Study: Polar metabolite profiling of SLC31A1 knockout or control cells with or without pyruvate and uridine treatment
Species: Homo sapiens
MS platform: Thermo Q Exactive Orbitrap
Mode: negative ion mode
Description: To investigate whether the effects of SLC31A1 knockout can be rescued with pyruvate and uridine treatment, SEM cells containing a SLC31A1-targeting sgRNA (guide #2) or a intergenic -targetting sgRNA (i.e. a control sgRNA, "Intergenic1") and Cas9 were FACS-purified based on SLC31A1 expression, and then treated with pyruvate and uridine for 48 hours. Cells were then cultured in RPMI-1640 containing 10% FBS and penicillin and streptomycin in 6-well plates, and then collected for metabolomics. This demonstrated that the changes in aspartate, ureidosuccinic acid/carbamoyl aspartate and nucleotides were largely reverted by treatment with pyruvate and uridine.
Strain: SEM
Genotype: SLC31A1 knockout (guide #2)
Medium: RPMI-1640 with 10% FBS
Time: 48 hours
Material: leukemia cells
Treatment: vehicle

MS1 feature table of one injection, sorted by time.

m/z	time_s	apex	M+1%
347.044	522	8.8e5	-
343.043	522	5.2e5	-
348.063	522	1.1e6	-
86.000	522	7.4e5	-
449.075	522	4.3e5	22
287.041	522	3.8e5	-
523.074	522	2.6e5	-
151.051	522	2.4e5	-
391.053	522	2.2e5	-
477.069	522	1.9e5	-
408.060	522	1.9e5	-
448.079	522	1.9e5	-
381.107	522	1.6e5	-
390.049	522	1.5e5	-
344.979	522	1.5e5	-
331.050	522	1.4e5	-
447.061	522	1.4e5	-
393.068	522	1.4e5	-
175.007	524	1.4e6	-
373.078	524	5.8e5	22
432.128	524	4.6e5	9
76.970	524	4.5e5	-
271.004	524	4.5e5	-
217.036	524	4.3e5	-
72.993	524	3.8e5	-
258.985	524	3.0e5	-
407.013	524	2.6e5	-
619.100	524	2.6e5	-
429.049	524	2.4e5	-
372.031	524	1.8e5	-
361.023	524	1.7e5	-
390.072	524	1.7e5	-
608.161	525	2.0e5	27
229.977	525	7.3e5	-
366.069	525	4.3e5	-
393.014	525	3.4e5	-
351.094	525	3.0e5	-
231.062	525	2.2e5	-
438.088	525	2.1e5	-
365.037	526	5.5e5	6
489.069	526	3.8e5	-
437.021	526	9.6e4	17
499.052	526	7.4e4	-
126.003	527	8.0e5	-
322.022	527	7.2e5	-
253.003	527	5.6e5	6
421.062	527	4.9e5	-
458.040	527	2.8e5	-
417.069	527	2.7e5	-
535.075	528	1.4e5	21
550.062	528	7.5e4	-
182.010	528	8.9e5	-
375.003	528	6.9e5	11
256.236	528	3.4e5	-
369.003	528	3.0e5	-
157.014	530	1.0e6	-
175.271	530	7.5e5	-
73.029	530	7.3e5	-
339.960	530	3.5e5	-
456.087	530	3.4e5	-
467.110	531	2.0e5	-
176.020	531	1.5e6	-
130.023	531	5.5e5	-
471.071	531	4.7e5	13
295.068	531	4.1e5	-
440.106	532	1.4e5	-
571.000	532	8.4e5	-
334.047	532	6.8e5	-
337.059	532	6.5e5	-
226.997	532	3.5e5	-
274.057	532	3.4e5	-
349.079	532	3.3e5	-
544.070	534	1.0e5	-
361.048	534	6.4e5	-
347.060	534	5.0e5	-
264.073	534	4.4e5	-
333.068	534	3.6e5	-
549.059	534	3.3e5	-
693.123	535	7.7e4	38
211.002	535	1.4e6	-
155.000	535	1.1e6	-
88.012	535	8.1e5	-
72.993	535	4.2e5	-
83.014	537	1.5e6	-
350.049	537	3.1e5	-
80.965	538	1.3e6	-
175.045	538	1.3e6	-
155.000	538	1.1e6	-
174.992	538	7.1e5	-
128.007	538	6.0e5	-
291.084	538	5.1e5	-
273.092	538	2.7e5	-
399.079	538	2.6e5	-
175.048	540	1.4e6	-
131.035	540	1.1e6	-
138.002	540	7.0e5	-
662.104	540	6.0e5	-
574.035	540	3.4e5	-
238.979	540	2.8e5	-
237.062	540	2.5e5	-
